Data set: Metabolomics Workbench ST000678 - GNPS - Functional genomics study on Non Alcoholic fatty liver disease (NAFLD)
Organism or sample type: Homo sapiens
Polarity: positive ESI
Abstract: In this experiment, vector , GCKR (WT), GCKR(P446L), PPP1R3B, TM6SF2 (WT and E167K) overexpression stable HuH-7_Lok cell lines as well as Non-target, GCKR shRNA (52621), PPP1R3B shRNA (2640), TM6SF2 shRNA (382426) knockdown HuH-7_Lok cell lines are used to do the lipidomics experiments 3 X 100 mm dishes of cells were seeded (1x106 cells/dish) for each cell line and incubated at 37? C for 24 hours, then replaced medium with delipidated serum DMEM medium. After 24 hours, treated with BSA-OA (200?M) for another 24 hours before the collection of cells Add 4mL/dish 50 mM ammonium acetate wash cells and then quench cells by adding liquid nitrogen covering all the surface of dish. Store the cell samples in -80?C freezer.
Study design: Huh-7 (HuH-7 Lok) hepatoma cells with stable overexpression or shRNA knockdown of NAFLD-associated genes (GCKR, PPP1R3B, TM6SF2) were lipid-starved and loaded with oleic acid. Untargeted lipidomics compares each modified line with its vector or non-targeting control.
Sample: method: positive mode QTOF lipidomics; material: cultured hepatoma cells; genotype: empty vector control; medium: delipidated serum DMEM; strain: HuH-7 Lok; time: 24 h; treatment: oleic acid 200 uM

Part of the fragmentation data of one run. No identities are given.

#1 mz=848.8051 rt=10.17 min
mz,intensity
340.292,3
522.459,2
523.462,2
547.471,22
548.475,64
549.481,75
550.490,23
551.494,22
573.489,2
574.491,8
575.498,40
576.508,80
577.511,100
578.519,3
579.527,3
601.523,3
602.523,7
603.527,18
604.536,14
605.539,21
813.719,3
831.734,15

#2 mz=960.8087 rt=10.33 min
mz,intensity
577.518,1
615.533,2
637.527,1
661.608,1
673.513,3
828.661,1
853.710,2
853.748,2
854.737,1
858.677,1
877.722,1
878.735,13
900.761,2
907.784,1
925.793,12
943.802,10
943.851,1
957.730,1
960.823,100

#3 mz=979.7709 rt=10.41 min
mz,intensity
221.086,1
281.052,2
295.100,1
341.010,1
355.070,1
429.081,2
503.103,1
575.504,2
603.533,2
611.450,1
637.478,1
639.477,1
651.520,1
673.509,1
674.524,1
697.527,1
879.741,1
897.743,1
919.675,1
926.778,2
944.795,4
961.837,1
979.773,100

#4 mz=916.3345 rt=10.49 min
mz,intensity
59.063,6
591.548,2
603.531,4
610.881,2
611.881,29
612.888,26
613.879,5
613.904,6
616.532,3
616.557,2
617.544,3
633.620,1
633.634,1
821.465,6
821.490,2
851.526,1
867.745,12
898.833,1
899.726,1
916.342,100

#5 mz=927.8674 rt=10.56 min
mz,intensity
205.195,3
271.242,5
272.246,3
289.253,8
290.256,4
339.290,11
340.294,7
602.520,4
603.535,59
604.539,100
627.535,29
628.539,57
630.552,4
656.570,2
892.782,6
910.793,30
924.856,3

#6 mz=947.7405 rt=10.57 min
mz,intensity
88.113,100
89.071,4
89.115,10
577.517,7
643.531,8
881.740,6
881.767,11
888.817,5
930.818,4
947.742,73

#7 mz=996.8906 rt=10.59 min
mz,intensity
88.112,10
111.090,1
603.532,1
907.756,1
911.744,1
911.805,2
936.690,3
958.751,1
979.748,1
979.823,1
996.890,100

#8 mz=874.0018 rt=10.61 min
mz,intensity
548.464,10
549.484,15
550.491,46
573.496,20
574.484,68
575.502,100
576.490,23
576.532,10
577.529,9
591.528,29
601.502,13
602.494,30
602.541,14
603.523,75
603.563,29
604.506,11
604.537,53
604.556,13
605.561,24
786.566,9
786.596,6
855.783,19
856.752,47

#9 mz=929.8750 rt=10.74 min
mz,intensity
271.241,3
289.252,4
339.290,5
340.292,3
577.514,19
578.521,26
601.522,5
602.524,8
603.534,29
604.539,52
605.551,32
606.554,60
627.537,8
628.537,20
629.551,49
630.555,100
631.565,4
632.573,9
655.567,9
656.570,24
894.802,9
912.811,45
926.863,3

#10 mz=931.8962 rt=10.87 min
mz,intensity
577.517,3
578.522,5
603.535,32
604.538,56
605.552,10
606.553,19
629.551,8
630.553,17
631.567,52
632.570,100
634.584,2
657.581,3
658.584,7
660.601,4
914.826,14
928.879,2

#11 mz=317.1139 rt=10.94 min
mz,intensity
88.113,1
89.110,1
256.954,3
256.968,14
258.991,4
282.211,2
282.247,5
282.268,2
298.883,3
299.105,3
317.113,100

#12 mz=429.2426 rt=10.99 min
mz,intensity
59.062,1
59.068,1
88.111,3
102.131,2
104.995,2
156.096,1
255.117,1
257.229,1
295.194,3
308.884,2
324.970,4
324.994,1
332.872,1
368.902,1
369.176,2
369.353,10
369.374,1
370.351,1
371.162,1
371.178,1
371.356,1
371.378,1
383.325,2
383.339,5
411.235,1
429.238,100

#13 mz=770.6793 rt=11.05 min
mz,intensity
175.149,2
369.351,100
629.506,3
629.534,9
629.572,5
705.473,4
753.644,3
770.683,65

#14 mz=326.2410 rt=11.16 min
mz,intensity
59.051,5
84.092,4
88.112,33
89.115,2
102.130,3
117.098,3
155.032,12
175.136,2
181.013,6
183.108,6
205.969,2
225.117,6
229.101,5
229.120,4
239.142,7
239.161,3
241.189,3
243.168,4
243.187,2
265.912,3
265.961,3
265.985,3
266.007,5
266.025,3
266.981,3
284.196,3
285.169,100
291.228,4
309.229,27

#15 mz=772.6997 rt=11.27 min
mz,intensity
369.352,100
631.544,5
712.907,3
755.594,3
755.663,2
755.681,3
772.698,74

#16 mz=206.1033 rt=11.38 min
mz,intensity
57.075,4
63.931,3
88.113,6
94.037,3
102.130,4
104.991,12
105.955,8
107.080,4
119.029,12
121.031,9
122.033,3
123.072,3
127.951,3
133.957,4
147.060,7
147.911,2
149.022,54
150.026,100
161.094,2
163.967,12
164.119,9
164.953,26
164.973,7
170.968,4
171.069,10
171.102,14
171.118,2
171.975,8
187.985,2
188.110,4
188.987,7
189.071,6
189.102,3
189.114,11
189.141,6

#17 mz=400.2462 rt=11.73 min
mz,intensity
74.099,2
88.113,84
102.126,2
128.955,2
238.946,3
301.138,10
311.292,14
313.174,2
315.186,2
339.940,8
339.962,2
339.997,3
341.086,10
359.151,5
365.332,3
382.312,5
383.277,10
383.350,9
400.250,100

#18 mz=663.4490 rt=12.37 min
mz,intensity
302.138,1
303.142,1
327.074,1
383.135,1
383.151,1
385.176,1
413.265,1
439.205,6
495.267,22
525.887,1
551.327,20
607.389,28
646.527,1
663.453,100
